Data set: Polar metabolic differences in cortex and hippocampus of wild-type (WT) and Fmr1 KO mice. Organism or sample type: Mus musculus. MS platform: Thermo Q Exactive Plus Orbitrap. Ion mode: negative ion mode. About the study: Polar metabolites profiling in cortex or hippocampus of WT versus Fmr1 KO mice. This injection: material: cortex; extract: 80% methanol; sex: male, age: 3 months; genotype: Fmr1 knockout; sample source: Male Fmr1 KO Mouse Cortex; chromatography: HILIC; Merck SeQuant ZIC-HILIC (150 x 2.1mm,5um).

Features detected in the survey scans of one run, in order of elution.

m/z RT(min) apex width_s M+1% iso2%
203.049 3.21 8.3e4 38 - -
162.959 3.21 4.1e4 19 - -
206.046 3.21 3.8e4 70 - -
165.077 3.21 3.6e4 35 - -
100.039 3.21 2.8e4 68 - -
218.049 3.24 1.2e5 39 - -
460.176 3.24 3.5e4 34 26 -
122.966 3.24 3.3e4 99 - -
272.883 3.24 3.2e4 29 - -
198.954 3.26 6.6e4 104 - -
182.012 3.26 3.5e4 22 - -
151.050 3.31 4.5e4 36 - -
228.931 3.31 4.0e4 23 - -
191.019 3.31 2.8e4 17 - -
132.056 3.33 2.7e5 25 9 -
176.038 3.33 2.4e5 43 - -
131.035 3.33 9.6e4 15 - -
188.939 3.33 4.8e4 101 - -
202.073 3.33 3.4e4 9 - -
210.078 3.33 3.2e4 15 - -
156.056 3.33 2.9e4 6 - -
213.089 3.33 2.9e4 9 - -
201.077 3.33 2.9e4 6 - -
708.349 3.33 2.9e4 10 76 -
154.946 3.36 9.3e4 104 - -
248.080 3.38 3.2e4 18 - -
298.914 3.43 2.9e4 39 - -
109.039 3.45 2.4e5 33 - -
150.066 3.45 7.4e4 32 - -
133.040 3.45 3.8e4 6 - -
119.024 3.45 3.1e4 35 - -
169.084 3.45 2.9e4 17 - -
210.007 3.48 1.0e5 28 - -
113.034 3.48 7.1e4 25 - -
122.035 3.48 6.5e4 15 - -
134.071 3.48 3.9e4 10 - -
99.007 3.48 3.6e4 29 - -
126.030 3.48 3.0e4 75 - -
123.901 3.48 3.0e4 16 - -
91.029 3.60 1.4e5 15 - -
131.035 3.60 1.1e5 6 - -
202.073 3.60 3.3e4 6 - -
183.067 3.60 2.9e4 7 - -
167.979 3.62 6.0e4 19 - -
290.063 3.65 3.3e4 18 - -
87.044 3.67 1.7e5 35 - -
708.349 3.67 8.2e4 14 131 -
206.046 3.70 2.8e4 12 - -
135.049 3.72 2.5e5 7 - -
263.044 3.74 5.3e4 23 - -
232.119 3.74 5.0e4 54 - -
180.033 3.74 3.5e4 20 - -
133.991 3.77 2.2e5 12 - -
91.029 3.77 1.3e5 9 - -
150.066 3.77 7.6e4 16 - -
232.924 3.77 3.8e4 4 - -
255.089 3.80 2.2e5 33 17 -
121.028 3.82 2.4e5 32 - -
220.064 3.82 2.8e4 6 - -
121.039 3.84 2.7e5 6 - -
227.067 3.84 2.1e5 24 - -
177.022 3.84 5.1e4 25 - -
266.151 3.84 3.6e4 37 - -
134.040 3.86 8.4e4 10 - -
494.164 3.86 5.7e4 14 27 -
133.991 3.89 2.5e5 10 - -
184.062 3.89 4.1e4 38 - -
91.029 3.91 2.0e5 7 - -
131.035 3.91 1.5e5 17 - -
150.066 3.91 1.2e5 7 - -
103.039 3.91 1.1e5 9 - -
187.062 3.91 5.1e4 16 - -
146.035 3.91 4.1e4 16 - -
150.030 3.91 3.9e4 12 - -
134.071 3.91 3.6e4 17 - -
133.040 3.91 3.4e4 16 - -
174.078 3.91 3.2e4 7 - -
164.046 3.91 3.1e4 20 - -
213.143 3.91 2.8e4 45 - -
134.041 3.94 1.1e5 6 - -
173.046 3.94 4.0e4 14 - -
131.070 3.94 3.5e4 27 - -
394.036 3.94 3.4e4 42 - -
161.082 3.94 3.0e4 14 - -
115.075 3.96 2.1e5 45 - -
604.035 3.96 3.4e4 17 - -
134.061 3.98 6.9e4 17 - -
304.097 3.98 6.1e4 32 - -
134.030 3.98 5.2e4 9 - -
234.044 3.98 4.3e4 33 22 -
138.055 3.98 2.8e4 36 - -
128.034 4.01 2.6e5 36 - -
114.055 4.01 1.6e5 32 - -
134.096 4.01 6.4e4 12 - -
593.125 4.01 3.6e4 28 - -
526.018 4.01 2.9e4 44 - -
91.029 4.03 1.4e5 6 - -
134.039 4.03 1.2e5 6 - -
133.995 4.03 5.4e4 12 - -
447.044 4.03 4.9e4 39 - -
